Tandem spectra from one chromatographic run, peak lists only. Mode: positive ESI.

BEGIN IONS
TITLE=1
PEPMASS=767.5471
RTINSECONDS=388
125.000 22
184.074 577
185.077 87
339.290 66
340.294 64
625.520 96
626.524 999
765.135 30
END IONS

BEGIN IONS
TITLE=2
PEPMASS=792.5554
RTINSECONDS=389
184.073 342
605.549 50
606.554 77
607.559 373
651.536 999
734.571 231
END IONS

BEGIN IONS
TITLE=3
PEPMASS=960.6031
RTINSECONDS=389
151.110 41
184.071 33
350.102 47
625.529 147
766.534 46
766.570 999
766.604 163
785.612 141
907.701 51
END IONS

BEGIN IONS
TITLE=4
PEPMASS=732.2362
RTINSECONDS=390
86.098 30
125.000 41
184.073 999
185.076 25
END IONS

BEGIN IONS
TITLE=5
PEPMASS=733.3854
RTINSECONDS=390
124.998 47
184.074 999
185.076 200
186.078 56
END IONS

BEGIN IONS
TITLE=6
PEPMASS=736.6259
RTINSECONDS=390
86.098 27
125.000 54
184.074 999
185.077 475
186.078 236
734.241 89
END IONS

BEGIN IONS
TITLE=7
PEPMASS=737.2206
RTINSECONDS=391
86.098 26
125.000 60
184.074 999
185.077 313
186.078 141
END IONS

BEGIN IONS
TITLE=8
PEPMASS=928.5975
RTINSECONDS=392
184.073 148
734.570 999
928.601 204
END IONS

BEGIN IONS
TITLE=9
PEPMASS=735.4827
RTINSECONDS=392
86.098 25
125.000 60
184.074 999
185.076 285
733.241 66
END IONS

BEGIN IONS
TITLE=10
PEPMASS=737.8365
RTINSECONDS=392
125.000 34
184.074 999
185.076 440
186.078 336
187.080 51
735.247 47
END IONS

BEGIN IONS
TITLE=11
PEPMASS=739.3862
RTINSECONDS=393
124.997 68
184.073 999
185.076 571
186.079 474
187.082 125
376.267 44
721.532 82
737.575 269
END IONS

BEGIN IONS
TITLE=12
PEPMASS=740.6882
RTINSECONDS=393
313.273 102
361.273 28
551.506 24
599.503 999
END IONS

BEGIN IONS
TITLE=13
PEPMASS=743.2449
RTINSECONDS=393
184.073 68
601.517 999
602.521 511
734.569 87
END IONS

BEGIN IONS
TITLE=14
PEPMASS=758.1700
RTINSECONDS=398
86.101 21
124.999 60
184.073 999
589.518 26
END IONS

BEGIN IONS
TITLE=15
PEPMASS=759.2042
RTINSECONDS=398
125.000 39
184.072 999
185.076 102
759.203 33
END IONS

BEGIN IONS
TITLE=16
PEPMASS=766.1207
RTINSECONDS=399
184.074 184
185.079 80
186.078 47
186.087 21
187.077 52
188.087 32
625.523 999
END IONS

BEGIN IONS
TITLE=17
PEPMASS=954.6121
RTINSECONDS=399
184.073 164
760.585 999
954.615 166
END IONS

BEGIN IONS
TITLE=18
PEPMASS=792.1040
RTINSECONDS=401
184.073 90
605.543 59
606.551 510
651.536 999
END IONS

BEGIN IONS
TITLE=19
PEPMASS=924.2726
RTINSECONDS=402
147.065 17
207.031 22
221.084 27
223.063 50
266.999 96
281.051 163
297.082 47
341.018 224
355.070 635
359.027 14
371.101 534
415.037 29
429.089 481
445.120 334
503.106 76
519.137 77
577.125 20
593.157 13
651.146 27
873.202 16
889.232 268
924.270 999
END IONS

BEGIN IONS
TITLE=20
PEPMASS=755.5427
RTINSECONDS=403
121.105 18
184.068 39
327.289 48
328.291 37
363.277 31
364.286 39
389.293 16
392.272 24
393.285 37
394.307 33
613.515 102
613.537 20
614.522 660
696.531 27
738.595 34
755.546 999
END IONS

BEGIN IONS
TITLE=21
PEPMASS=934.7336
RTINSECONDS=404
184.073 18
227.128 20
277.217 45
293.210 89
465.369 19
483.374 18
521.348 53
561.379 44
571.464 20
587.454 19
589.484 164
605.477 243
606.492 26
607.493 18
643.457 247
660.448 29
661.450 24
765.607 24
775.574 145
783.607 20
799.604 57
799.634 19
816.633 20
865.694 49
881.684 142
899.694 206
917.697 22
934.732 999
END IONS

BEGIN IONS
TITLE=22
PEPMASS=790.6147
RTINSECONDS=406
125.000 28
166.061 7
184.073 208
184.855 7
185.077 57
186.077 50
187.080 12
506.363 10
524.370 15
603.533 10
605.551 353
786.600 101
790.612 999
END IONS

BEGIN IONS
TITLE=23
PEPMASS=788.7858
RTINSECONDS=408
86.098 24
125.000 58
184.073 999
185.076 477
186.077 220
786.106 130
END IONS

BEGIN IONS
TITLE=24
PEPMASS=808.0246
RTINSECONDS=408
125.001 101
166.065 23
167.072 62
184.073 999
185.077 565
186.077 295
526.391 28
786.599 113
786.644 79
787.605 238
788.587 159
788.614 381
END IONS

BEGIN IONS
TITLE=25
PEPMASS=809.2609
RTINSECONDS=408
81.076 84
125.003 21
146.987 45
184.071 999
465.236 40
603.539 46
625.513 140
652.533 48
749.491 306
749.525 306
750.513 102
750.552 204
787.587 314
787.613 157
END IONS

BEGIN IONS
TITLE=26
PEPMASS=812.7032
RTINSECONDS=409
125.000 47
184.073 999
185.076 376
186.077 152
810.028 105
END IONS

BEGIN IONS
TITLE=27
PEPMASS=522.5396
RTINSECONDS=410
95.085 23
109.103 26
183.174 30
252.267 41
253.273 84
254.277 52
264.269 493
265.272 999
266.274 515
282.281 41
283.284 114
284.285 78
491.505 27
492.503 32
504.503 192
520.835 26
520.872 26
END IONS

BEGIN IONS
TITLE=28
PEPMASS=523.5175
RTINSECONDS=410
81.072 29
95.088 25
121.104 28
135.117 30
184.195 35
253.278 51
254.270 41
264.267 316
265.272 595
265.292 68
266.274 465
266.297 21
267.275 108
282.276 32
283.281 70
284.287 193
493.519 28
505.495 151
523.517 999
END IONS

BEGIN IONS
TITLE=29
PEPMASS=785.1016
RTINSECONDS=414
125.000 42
184.073 999
185.074 95
277.215 21
439.381 89
505.385 84
533.427 47
549.407 22
643.542 41
733.599 61
766.609 27
782.138 45
END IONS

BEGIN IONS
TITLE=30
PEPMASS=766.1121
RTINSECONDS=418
147.118 72
184.072 220
293.285 202
362.275 225
379.285 288
387.310 233
388.291 291
405.300 59
576.502 745
580.540 214
604.534 73
625.504 148
627.525 999
628.554 222
END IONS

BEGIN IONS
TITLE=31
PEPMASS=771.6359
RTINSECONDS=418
184.073 161
341.305 53
342.307 56
343.310 45
627.533 76
628.538 199
629.542 182
630.547 999
END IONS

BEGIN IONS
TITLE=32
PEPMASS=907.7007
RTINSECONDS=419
161.131 9
184.071 19
277.214 60
293.205 12
337.277 10
351.252 7
437.341 6
491.372 13
529.389 7
531.404 7
597.487 23
609.451 9
613.483 155
615.510 7
625.444 16
627.465 140
628.464 10
629.471 38
631.500 10
679.551 7
775.592 16
783.569 10
791.609 26
793.576 13
871.687 10
889.691 173
904.815 6
907.701 999
END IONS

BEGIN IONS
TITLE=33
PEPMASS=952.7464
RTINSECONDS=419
277.216 32
293.211 25
313.274 27
467.374 59
487.342 26
491.409 17
505.389 19
507.405 28
527.375 23
545.385 22
573.488 37
589.483 103
605.477 29
611.468 48
627.461 46
743.583 49
753.601 70
759.579 32
767.618 42
783.614 56
794.613 21
849.698 52
865.694 31
867.707 146
883.704 52
918.740 16
934.736 138
952.747 999
END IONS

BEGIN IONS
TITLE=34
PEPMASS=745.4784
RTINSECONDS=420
603.535 126
604.538 999
END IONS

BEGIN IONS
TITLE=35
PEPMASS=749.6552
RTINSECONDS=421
125.000 29
184.073 999
185.076 375
186.077 265
187.080 42
313.273 270
314.277 234
551.503 81
552.507 463
569.511 28
570.516 92
604.537 114
606.545 25
608.558 31
747.230 36
END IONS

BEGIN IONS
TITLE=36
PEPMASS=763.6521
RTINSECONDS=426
86.098 34
125.000 93
184.074 999
184.855 39
185.076 398
525.372 21
761.186 138
END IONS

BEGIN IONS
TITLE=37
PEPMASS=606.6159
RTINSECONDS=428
71.091 36
95.085 83
97.103 42
109.108 88
135.113 98
261.216 103
313.272 150
339.295 999
571.471 303
END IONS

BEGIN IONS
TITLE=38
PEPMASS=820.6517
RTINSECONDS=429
124.999 24
184.073 846
393.336 29
489.357 28
491.409 53
505.386 58
508.371 20
575.505 39
599.506 45
613.480 64
634.589 49
635.590 172
661.507 67
679.568 670
760.561 42
761.543 27
762.602 999
767.606 37
785.631 84
802.646 106
818.021 35
END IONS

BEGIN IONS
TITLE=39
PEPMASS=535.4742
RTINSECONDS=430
57.073 13
67.056 10
79.052 11
81.070 13
95.088 20
121.100 9
123.115 14
135.122 15
225.215 9
237.239 26
252.270 36
253.270 52
264.268 413
265.271 397
270.280 20
279.268 11
282.281 64
283.280 72
505.508 23
517.517 69
533.796 34
533.837 29
535.470 999
END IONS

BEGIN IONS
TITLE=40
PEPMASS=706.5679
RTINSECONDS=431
133.100 31
143.085 20
145.103 22
177.162 20
184.072 66
201.163 16
203.177 21
227.175 17
269.229 42
337.272 272
340.293 20
361.273 21
361.296 21
409.302 37
411.355 37
435.305 132
435.336 15
547.475 13
562.447 44
563.557 26
564.538 102
565.544 637
565.573 73
573.485 198
573.512 64
617.542 18
689.535 29
706.561 999
END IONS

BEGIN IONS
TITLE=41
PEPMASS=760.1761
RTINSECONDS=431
125.001 58
184.074 999
264.274 29
294.315 38
295.315 30
361.278 38
362.277 112
363.276 76
392.291 52
393.297 65
393.326 52
618.552 99
END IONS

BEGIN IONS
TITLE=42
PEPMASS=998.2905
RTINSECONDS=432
147.065 13
184.073 14
207.033 18
221.084 24
223.063 34
266.999 71
281.052 152
295.104 11
297.083 32
341.018 193
355.071 476
359.028 11
371.102 454
415.037 32
429.089 345
445.120 278
503.108 157
519.139 56
593.159 11
651.146 10
725.166 13
741.198 14
838.628 13
947.223 13
963.253 216
995.109 10
998.290 999
END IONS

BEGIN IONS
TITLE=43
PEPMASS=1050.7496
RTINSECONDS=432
207.032 10
223.067 10
263.231 16
266.996 44
281.050 64
299.062 14
313.270 17
341.019 103
355.047 8
355.070 155
359.029 16
371.096 47
429.088 70
437.327 19
445.122 23
493.375 12
503.104 12
573.491 13
575.504 71
577.507 10
577.524 23
599.505 10
601.505 17
603.544 34
715.536 15
1032.775 9
1047.437 13
1050.746 999
END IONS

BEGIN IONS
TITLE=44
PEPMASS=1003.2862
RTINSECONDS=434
283.053 42
307.297 35
343.015 48
355.071 42
356.070 63
357.069 67
358.063 34
359.080 43
371.103 85
372.101 49
373.101 90
374.099 60
392.298 32
430.092 83
431.083 90
432.078 22
447.120 46
448.121 42
449.124 26
505.104 45
506.094 34
522.130 24
524.139 28
611.538 110
611.567 41
734.542 28
968.254 151
1003.286 999
END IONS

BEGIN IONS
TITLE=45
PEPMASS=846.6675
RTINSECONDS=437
184.073 258
517.416 27
529.388 22
531.403 29
549.412 33
575.505 61
601.515 58
660.606 21
661.599 85
705.581 104
788.617 999
790.615 29
811.618 28
811.640 43
828.672 129
829.638 25
END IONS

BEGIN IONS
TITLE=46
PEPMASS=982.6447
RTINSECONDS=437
184.073 128
625.520 26
788.618 999
894.590 20
END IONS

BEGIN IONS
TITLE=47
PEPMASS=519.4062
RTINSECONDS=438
67.056 16
79.057 9
95.082 19
107.086 5
111.083 5
119.089 27
121.100 5
147.063 57
163.145 6
173.133 13
231.212 30
281.053 124
326.968 44
427.365 10
445.370 31
501.389 39
501.405 33
519.405 999
END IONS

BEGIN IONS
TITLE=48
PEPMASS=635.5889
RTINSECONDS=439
261.221 30
262.224 25
263.237 37
264.240 31
335.258 63
336.261 70
337.274 567
338.278 616
339.290 77
340.292 86
526.468 29
599.502 29
600.506 999
618.516 492
END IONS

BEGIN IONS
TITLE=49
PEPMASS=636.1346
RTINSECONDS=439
246.230 20
261.219 21
335.256 35
336.262 44
337.272 355
338.277 397
339.286 66
340.292 47
600.507 999
601.510 87
618.516 542
619.519 51
END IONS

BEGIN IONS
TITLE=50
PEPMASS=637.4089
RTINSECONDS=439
263.233 21
264.242 28
307.296 25
336.263 28
337.271 119
338.277 266
339.279 270
340.285 149
341.294 29
600.514 84
601.511 233
602.513 999
619.521 89
620.524 600
END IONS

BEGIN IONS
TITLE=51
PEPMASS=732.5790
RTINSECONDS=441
184.072 104
263.233 15
313.272 32
331.286 8
337.273 8
339.283 18
391.290 8
433.300 14
435.311 260
436.313 7
437.323 12
437.336 7
475.327 15
521.463 8
573.484 19
574.481 16
575.511 10
590.574 19
591.556 88
599.503 318
601.507 11
616.504 12
697.548 21
714.579 10
715.549 69
715.580 9
730.274 7
732.576 999
END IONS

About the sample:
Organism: Rattus norvegicus
Method: QTOF positive mode
Material: mammary gland fat pad
Project: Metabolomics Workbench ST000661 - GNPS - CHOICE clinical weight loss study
